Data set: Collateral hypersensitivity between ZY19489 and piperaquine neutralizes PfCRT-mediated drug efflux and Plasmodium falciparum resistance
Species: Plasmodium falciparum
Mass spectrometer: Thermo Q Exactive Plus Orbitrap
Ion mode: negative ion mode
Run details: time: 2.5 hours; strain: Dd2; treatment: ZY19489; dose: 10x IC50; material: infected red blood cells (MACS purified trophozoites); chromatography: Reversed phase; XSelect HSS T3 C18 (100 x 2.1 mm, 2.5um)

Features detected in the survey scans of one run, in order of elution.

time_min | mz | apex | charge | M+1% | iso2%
20.62 | 335.212 | 3.2e5 | - | - | -
20.62 | 337.209 | 1.1e5 | - | - | -
20.63 | 297.154 | 6.0e5 | 1 | 16 | -
20.63 | 554.528 | 3.3e5 | 1 | 33 | -
20.63 | 405.314 | 2.4e5 | 1 | 21 | -
20.63 | 384.276 | 1.8e5 | - | - | -
20.63 | 257.213 | 9.3e4 | - | - | -
20.63 | 456.253 | 8.1e4 | - | - | -
20.64 | 494.397 | 1.6e5 | 1 | 31 | -
20.64 | 492.407 | 1.0e5 | - | - | -
20.64 | 352.214 | 9.8e4 | - | - | -
20.64 | 473.303 | 6.7e4 | - | - | -
20.65 | 464.303 | 4.3e5 | 1 | 41 | -
20.65 | 374.235 | 2.4e5 | 1 | 32 | -
20.65 | 380.293 | 8.0e4 | - | - | -
20.66 | 368.245 | 5.0e5 | 1 | 21 | -
20.66 | 254.177 | 2.3e5 | - | - | -
20.66 | 441.371 | 2.1e5 | 1 | 27 | -
20.66 | 467.277 | 2.0e5 | - | - | -
20.66 | 363.266 | 1.5e5 | - | - | -
20.66 | 372.276 | 1.4e5 | - | - | -
20.66 | 267.216 | 9.7e4 | - | - | -
20.66 | 267.197 | 9.4e4 | - | - | -
20.66 | 295.240 | 7.5e4 | - | - | -
20.67 | 423.287 | 2.5e5 | - | - | -
20.67 | 410.365 | 8.7e4 | - | - | -
20.67 | 429.277 | 8.0e4 | - | - | -
20.68 | 393.350 | 6.0e5 | 1 | 28 | -
20.68 | 407.292 | 3.7e5 | 1 | 27 | -
20.68 | 254.249 | 2.7e5 | - | - | -
20.68 | 415.355 | 2.0e5 | 1 | 27 | -
20.68 | 429.326 | 1.8e5 | - | - | -
20.68 | 326.198 | 9.6e4 | - | - | -
20.69 | 433.308 | 6.1e5 | 1 | 30 | -
20.69 | 425.339 | 6.1e5 | 1 | 24 | -
20.69 | 397.308 | 6.0e5 | 1 | 24 | -
20.69 | 378.230 | 4.5e5 | 1 | 25 | -
20.69 | 475.319 | 2.5e5 | 1 | 26 | -
20.69 | 439.355 | 2.5e5 | - | - | -
20.69 | 493.329 | 2.3e5 | - | - | -
20.69 | 469.285 | 1.4e5 | - | - | -
20.69 | 408.240 | 1.3e5 | - | - | -
20.69 | 313.182 | 1.3e5 | - | - | -
20.69 | 373.264 | 1.2e5 | - | - | -
20.69 | 400.308 | 1.2e5 | - | - | -
20.69 | 537.392 | 1.2e5 | - | - | -
20.69 | 421.280 | 9.5e4 | - | - | -
20.70 | 401.259 | 2.1e5 | - | - | -
20.71 | 484.413 | 2.9e5 | 1 | 30 | -
20.71 | 362.271 | 2.6e5 | 1 | 26 | -
20.71 | 366.266 | 2.0e5 | - | - | -
20.71 | 437.376 | 1.1e5 | - | - | -
20.71 | 345.240 | 1.0e5 | - | - | -
20.71 | 374.247 | 8.1e4 | - | - | -
20.71 | 426.287 | 7.6e4 | - | - | -
20.71 | 320.201 | 7.1e4 | - | - | -
20.72 | 305.176 | 5.2e5 | 1 | 18 | -
20.72 | 446.275 | 3.7e5 | - | - | -
20.72 | 398.292 | 2.4e5 | 1 | 24 | 69
20.72 | 445.279 | 1.6e5 | - | - | -
20.72 | 719.489 | 1.4e5 | - | - | -
20.72 | 290.177 | 1.2e5 | - | - | -
20.72 | 334.203 | 8.4e4 | - | - | -
20.72 | 494.333 | 7.7e4 | - | - | -
20.72 | 536.408 | 7.1e4 | - | - | -
20.72 | 437.267 | 7.0e4 | - | - | -
20.72 | 392.282 | 6.9e4 | - | - | -
20.72 | 473.279 | 6.6e4 | - | - | -
20.73 | 436.263 | 1.0e5 | - | - | -
20.73 | 358.240 | 7.9e4 | - | - | -
20.73 | 382.276 | 7.7e4 | - | - | -
20.73 | 460.308 | 4.4e5 | 1 | 25 | -
20.73 | 535.376 | 1.2e5 | - | - | -
20.73 | 269.224 | 1.1e5 | - | - | -
20.73 | 399.360 | 1.0e5 | - | - | -
20.73 | 299.223 | 9.5e4 | - | - | -
20.73 | 466.293 | 8.2e4 | - | - | -
20.73 | 477.371 | 7.8e4 | - | - | -
20.74 | 439.274 | 2.9e5 | 1 | 29 | 28
20.74 | 479.314 | 2.6e5 | 1 | 28 | -
20.74 | 433.357 | 2.2e5 | 1 | 26 | 33
20.74 | 389.282 | 1.7e5 | - | - | -
20.74 | 491.350 | 1.2e5 | - | - | -
20.74 | 369.313 | 1.1e5 | - | - | -
20.74 | 263.166 | 9.6e4 | - | - | -
20.74 | 446.292 | 7.4e4 | - | - | -
20.74 | 397.381 | 7.3e4 | - | - | -
20.74 | 405.290 | 7.2e4 | - | - | -
20.77 | 256.192 | 2.1e5 | - | - | -
20.77 | 390.339 | 1.5e5 | - | - | -
20.77 | 346.261 | 1.2e5 | - | - | -
20.77 | 433.249 | 7.8e4 | - | - | -
20.77 | 468.345 | 6.9e4 | - | - | -
20.78 | 271.228 | 5.6e5 | 1 | 17 | -
20.78 | 477.334 | 3.6e5 | 1 | 24 | -
20.78 | 344.224 | 1.7e5 | - | - | -
20.78 | 467.386 | 1.6e5 | - | - | -
20.78 | 453.290 | 1.0e5 | - | - | -
20.78 | 365.318 | 9.7e4 | - | - | -
20.78 | 676.165 | 9.2e4 | - | - | -
